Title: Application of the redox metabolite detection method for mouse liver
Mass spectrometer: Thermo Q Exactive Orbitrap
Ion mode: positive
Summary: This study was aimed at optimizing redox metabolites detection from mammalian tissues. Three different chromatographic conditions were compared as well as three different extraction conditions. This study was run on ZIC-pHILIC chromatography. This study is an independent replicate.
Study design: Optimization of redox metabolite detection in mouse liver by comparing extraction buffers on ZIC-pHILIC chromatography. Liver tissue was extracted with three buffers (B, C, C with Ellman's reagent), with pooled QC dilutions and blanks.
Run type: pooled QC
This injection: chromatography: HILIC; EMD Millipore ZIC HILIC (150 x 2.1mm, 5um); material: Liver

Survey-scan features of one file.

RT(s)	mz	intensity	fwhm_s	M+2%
526	272.017	4.6e4	9	-
526	223.012	3.6e4	13	-
528	178.059	1.8e5	16	-
528	544.076	1.5e5	12	-
528	211.029	1.3e5	16	-
528	397.078	1.2e5	25	-
528	82.052	1.1e5	15	-
528	251.123	9.5e4	12	-
528	164.085	7.6e4	16	-
528	535.120	6.9e4	24	-
528	122.060	6.2e4	22	-
528	138.066	5.2e4	13	-
528	74.014	4.8e4	13	-
528	125.096	4.5e4	9	-
528	227.102	4.3e4	19	-
528	710.095	4.0e4	10	-
528	297.058	3.9e4	18	-
529	276.191	1.9e5	12	-
529	118.079	1.9e5	18	-
529	132.071	1.5e5	7	-
529	112.087	7.7e4	13	-
529	318.129	7.6e4	16	-
529	168.007	6.1e4	18	-
529	316.059	6.1e4	19	-
529	469.079	5.9e4	19	-
529	370.121	5.5e4	16	-
529	181.986	4.8e4	12	-
529	217.107	3.9e4	71	-
529	88.112	3.5e4	9	-
531	388.028	1.5e5	12	-
531	221.110	1.2e5	7	-
531	219.995	1.1e5	9	-
531	98.983	1.0e5	24	-
531	385.149	9.9e4	27	-
531	156.026	8.5e4	12	-
531	156.087	7.5e4	10	-
531	387.020	7.1e4	6	-
531	268.051	6.7e4	7	-
531	111.068	6.2e4	13	-
531	95.060	5.8e4	22	-
531	387.150	5.8e4	22	-
531	575.112	5.2e4	9	-
531	209.077	5.0e4	30	-
531	93.045	4.7e4	12	-
531	186.160	4.5e4	110	-
531	156.055	3.7e4	13	-
531	98.975	3.4e4	24	-
532	386.074	1.1e5	13	-
532	156.130	8.4e4	15	-
532	214.091	8.1e4	63	-
532	169.986	8.0e4	7	-
532	480.083	7.0e4	7	-
532	458.167	6.2e4	7	-
532	81.045	5.0e4	27	-
532	173.154	4.8e4	30	-
532	414.177	3.7e4	22	-
533	337.011	1.9e5	10	-
533	375.096	1.2e5	49	-
533	309.129	1.2e5	15	-
533	339.006	1.1e5	9	-
533	538.163	9.0e4	30	-
533	470.024	8.1e4	6	-
533	250.111	7.8e4	10	-
533	403.044	7.4e4	7	-
533	124.039	3.9e4	59	-
535	350.180	2.1e5	15	-
535	261.118	1.9e5	21	-
535	247.128	1.8e5	12	-
535	144.066	1.6e5	39	-
535	119.086	1.4e5	97	-
535	86.060	1.4e5	21	-
535	83.060	1.3e5	39	-
535	265.085	1.1e5	13	-
535	127.039	9.8e4	19	-
535	373.037	9.3e4	10	-
535	383.039	7.8e4	13	-
535	379.072	7.0e4	12	-
535	462.025	6.7e4	7	-
535	400.029	6.5e4	25	-
535	344.032	6.4e4	13	-
535	83.271	5.4e4	27	-
535	115.112	5.3e4	59	-
535	220.093	5.2e4	15	-
535	181.090	5.1e4	12	-
535	86.096	4.9e4	9	-
535	340.393	4.8e4	7	-
536	446.159	2.3e5	13	-
536	382.115	2.1e5	13	-
536	413.998	1.6e5	19	-
536	395.024	1.5e5	18	-
536	405.107	1.3e5	9	-
536	97.027	1.2e5	19	-
536	145.050	1.1e5	37	-
536	258.054	8.7e4	37	-
536	270.054	7.9e4	25	-
536	250.188	7.2e4	28	-
536	101.017	7.0e4	40	-
536	179.064	6.6e4	39	-
536	381.118	6.1e4	13	-
536	84.043	5.4e4	25	-
536	454.136	4.7e4	6	-
538	258.000	1.6e5	13	-
538	203.103	1.0e5	12	-
538	395.049	9.6e4	18	-
538	274.103	8.1e4	6	-
539	127.032	2.3e5	15	-
539	774.077	1.7e5	24	-
539	536.119	1.2e5	12	-
539	347.899	1.1e5	15	-
539	585.554	1.0e5	18	-
539	368.082	9.7e4	15	-
539	332.005	8.0e4	27	-
539	253.179	6.8e4	25	-
539	132.118	5.6e4	12	-
539	226.097	4.2e4	12	-
541	620.081	1.5e5	18	-
541	348.105	1.2e5	13	-
541	465.015	1.1e5	16	-
541	284.106	9.9e4	12	-
541	599.103	9.2e4	10	-
541	398.020	8.4e4	15	-
541	192.168	8.3e4	21	-
541	164.092	7.4e4	18	-
541	759.219	6.4e4	24	-
541	280.104	5.3e4	31	-
541	169.122	5.0e4	171	-
542	126.028	1.8e5	21	-
542	442.128	1.7e5	19	-
542	174.040	1.5e5	63	-
542	532.088	1.4e5	15	-
542	87.017	1.3e5	13	-
542	577.158	1.3e5	10	-
542	525.043	9.8e4	22	-
542	822.684	8.8e4	27	-
544	231.093	2.2e5	15	-
544	628.075	1.9e5	16	-
544	361.057	1.7e5	9	-
544	465.099	1.4e5	10	-
544	495.066	1.3e5	18	-
544	126.059	1.2e5	9	-
544	235.169	1.0e5	209	-
544	141.018	9.5e4	16	-
544	113.060	9.3e4	39	-
544	340.000	8.3e4	25	-
544	524.050	8.0e4	18	-
544	776.073	7.9e4	18	-
544	126.031	7.5e4	6	-
544	226.180	7.4e4	28	-
544	115.112	7.2e4	33	-
544	101.060	6.8e4	64	-
544	287.221	5.9e4	12	-
544	141.091	5.4e4	30	-
545	473.084	2.1e5	16	-
545	367.150	1.4e5	16	-
545	399.347	1.1e5	27	-
545	833.143	1.0e5	15	-
545	115.123	7.9e4	69	-
545	119.035	6.5e4	13	-
545	686.200	5.2e4	37	-
545	159.077	5.0e4	25	-
547	190.119	1.5e5	27	-
547	133.060	1.2e5	13	-
547	449.051	9.8e4	24	-
547	314.136	7.7e4	12	-
547	495.139	7.5e4	19	-
547	168.123	5.8e4	40	-
547	91.770	5.5e4	28	-
547	115.075	4.5e4	10	-
548	147.068	2.3e5	18	-
548	775.073	2.2e5	22	-
548	876.108	2.0e5	16	-
548	273.018	1.8e5	31	-
548	130.010	1.2e5	7	-
548	147.065	1.0e5	16	-
548	378.047	8.7e4	16	-
548	824.093	8.6e4	24	-
548	268.104	7.7e4	16	-
548	246.022	7.6e4	22	-
548	758.220	7.2e4	57	-
548	421.322	6.1e4	61	-
550	648.061	1.4e5	19	-
550	217.129	1.3e5	13	-
550	256.013	8.7e4	16	-
550	85.028	8.5e4	40	-
550	80.964	7.6e4	16	-
550	204.995	7.3e4	19	-
550	215.158	6.0e4	66	-
550	80.049	4.9e4	15	-
550	488.358	4.7e4	6	-
551	126.060	1.8e5	15	-
551	247.092	1.3e5	6	-
551	229.118	1.3e5	19	-
551	518.092	1.3e5	13	-
551	878.105	8.8e4	13	-
551	126.011	7.7e4	12	-
551	281.061	6.9e4	12	-
551	304.175	6.6e4	58	-
551	576.410	6.4e4	16	-
551	138.055	6.1e4	15	-
551	234.185	6.0e4	308	-
551	232.169	4.6e4	96	-
551	256.263	4.4e4	59	-
553	520.085	9.7e4	10	-
553	142.123	7.0e4	12	-
553	230.044	6.1e4	9	-
554	789.131	2.1e5	15	-
554	147.084	1.8e5	18	-
554	522.121	1.7e5	7	-
554	111.092	1.4e5	75	-
554	147.088	1.1e5	16	-
554	795.057	7.6e4	7	-
554	293.145	6.3e4	9	-
554	298.039	6.3e4	16	-
554	240.142	4.6e4	10	-
556	914.145	1.9e5	12	-
556	708.130	1.7e5	15	-
556	130.011	1.5e5	15	-
556	319.150	1.5e5	10	-
556	583.115	1.4e5	16	-
556	582.590	1.1e5	6	-
556	87.055	7.7e4	18	-
556	730.112	6.8e4	10	-
556	489.398	6.6e4	68	-
556	73.902	6.2e4	12	-
556	128.082	5.7e4	13	-
556	73.901	5.3e4	13	-
557	73.789	2.2e5	13	-
557	458.101	2.0e5	31	-
557	147.029	1.7e5	15	-
557	149.083	8.0e4	16	-
557	147.125	7.6e4	9	-
557	420.015	7.4e4	9	-
557	107.070	7.0e4	34	-
557	286.113	6.6e4	15	-
557	144.138	6.2e4	18	-
557	409.183	5.1e4	52	-
557	417.040	4.9e4	31	-
557	241.155	4.8e4	27	-
557	209.033	4.0e4	18	-
557	226.050	3.7e4	10	-
559	380.241	5.8e4	15	-
560	113.107	2.0e5	98	-
560	151.048	1.5e5	12	-
560	524.058	1.1e5	10	-
560	428.036	1.1e5	16	-
560	139.018	8.0e4	9	-
560	177.123	7.7e4	16	-
560	184.181	7.1e4	39	-
560	173.092	6.6e4	15	-
560	294.227	5.7e4	274	-
560	538.045	5.6e4	27	-
560	361.365	5.5e4	11	-
560	125.107	5.4e4	12	-
560	759.220	5.1e4	50	-
560	225.196	4.8e4	29	-
560	220.182	4.0e4	49	-
560	262.092	3.7e4	12	-
560	254.994	3.1e4	14	-
562	811.112	1.3e5	10	-
562	235.129	1.3e5	13	-
562	152.032	7.3e4	16	-
562	225.054	5.9e4	9	-
562	605.098	5.9e4	12	-
562	150.027	5.6e4	52	-
562	120.044	5.1e4	28	-
562	109.101	4.2e4	21	-
562	88.112	4.1e4	26	-
562	570.457	3.7e4	16	-
562	312.167	3.7e4	26	-
562	137.096	3.2e4	18	-
562	185.154	3.1e4	10	-
563	480.083	1.2e5	15	-
563	147.030	6.1e4	6	-
563	392.287	5.8e4	260	-
563	116.034	5.2e4	16	-
563	167.154	3.7e4	24	-
563	123.081	3.6e4	14	-
563	178.131	3.1e4	9	-
563	332.924	2.8e4	23	-
565	502.065	1.7e5	15	-
565	155.043	1.7e5	12	-
565	191.040	5.9e4	12	-
565	209.154	5.7e4	46	-
565	496.048	4.6e4	12	-
565	178.036	4.1e4	85	-
565	219.995	3.6e4	11	-
565	155.118	2.7e4	29	-
566	272.171	7.8e4	21	-
566	333.103	7.4e4	20	-
566	244.165	5.4e4	30	-
566	185.032	5.3e4	15	-
566	539.038	4.5e4	21	-
566	134.081	4.4e4	14	-
566	559.023	4.0e4	17	-
566	307.026	3.7e4	14	-
566	166.086	3.3e4	8	-
566	131.086	2.4e4	8	-
568	290.087	1.3e5	17	-
568	476.394	6.0e4	52	-
568	214.032	4.6e4	17	-
568	329.193	4.0e4	9	-
568	138.091	2.7e4	24	-
569	348.089	1.7e5	14	-
569	308.097	1.0e5	15	-
569	221.003	7.2e4	15	-
569	389.006	4.8e4	23	-
569	131.082	3.6e4	11	-
569	197.154	2.7e4	29	-
569	187.097	2.5e4	15	-
571	288.074	2.2e5	17	-
571	687.147	1.9e5	17	-
571	139.018	1.4e5	23	-
571	665.164	1.2e5	24	-
571	345.126	1.2e5	14	-
571	288.119	1.2e5	17	-
571	407.269	1.1e5	164	-
571	175.108	9.8e4	17	-
571	333.070	9.0e4	26	-
571	323.144	7.2e4	18	-
571	310.056	6.8e4	15	-
571	204.134	6.8e4	14	-
571	246.181	6.0e4	12	-
571	185.117	4.0e4	41	-
571	393.025	3.8e4	11	-
571	158.986	3.5e4	24	-
571	468.389	3.4e4	20	-
571	236.095	3.3e4	14	-
572	399.032	9.2e4	14	-
572	232.043	7.7e4	18	-
572	412.060	5.6e4	18	-
572	731.111	5.0e4	15	-
572	703.111	4.9e4	20	-
572	664.462	3.8e4	35	-
572	177.091	3.2e4	26	-
572	159.100	2.8e4	9	-
572	235.154	2.8e4	14	-
574	139.123	1.8e5	90	-
574	276.119	7.1e4	14	-
574	190.026	4.5e4	14	-
574	216.040	3.3e4	8	-
574	173.154	3.3e4	20	-
574	296.085	3.2e4	17	-
574	500.123	2.6e4	9	-
575	709.129	1.2e5	15	-
575	384.115	1.2e5	12	-
575	219.097	6.2e4	24	-
575	198.089	4.6e4	15	-
575	465.377	4.0e4	24	-
575	173.165	3.8e4	20	-
575	247.227	3.6e4	41	-
575	316.060	3.4e4	24	-
575	725.094	3.3e4	9	-
575	143.040	3.3e4	24	-
575	180.159	3.2e4	12	-
575	214.006	3.1e4	8	-
575	250.051	3.0e4	14	-
575	127.075	2.9e4	18	-
575	392.148	2.6e4	9	-
575	223.096	2.6e4	11	-
575	279.180	2.5e4	9	-
575	118.065	2.4e4	15	-
577	87.044	1.7e5	17	-
577	156.964	1.4e5	11	-
577	489.043	1.2e5	9	-
577	227.114	1.0e5	14	-
577	234.077	9.0e4	21	-
577	175.071	7.2e4	15	-
577	471.105	5.0e4	18	-
577	483.026	4.7e4	9	-
577	182.190	4.5e4	71	-
577	355.045	4.5e4	15	-
577	511.025	4.2e4	9	-
577	145.061	4.0e4	21	-
577	397.078	3.8e4	18	-
577	122.096	3.5e4	38	-
577	178.946	2.9e4	6	-
577	347.156	2.7e4	11	-
577	121.040	2.6e4	14	-
578	86.060	1.4e5	18	-
578	227.034	6.6e4	12	-
578	518.087	4.6e4	11	-
578	288.105	4.5e4	11	-
578	374.063	4.1e4	38	-
578	190.977	3.3e4	11	-
578	460.269	3.0e4	23	-
578	540.068	3.0e4	8	-
578	128.071	2.7e4	9	-
580	364.121	1.1e5	8	-
580	148.054	1.1e5	14	-
580	170.043	7.7e4	8	-
580	252.108	7.6e4	11	-
580	266.123	5.4e4	12	-
580	570.124	4.9e4	9	-
580	260.027	4.8e4	9	-
580	148.052	4.6e4	8	-
580	332.145	4.5e4	11	-
580	196.039	3.0e4	9	-
580	180.062	2.9e4	12	-
580	153.127	2.6e4	20	-
581	154.074	2.0e5	15	-
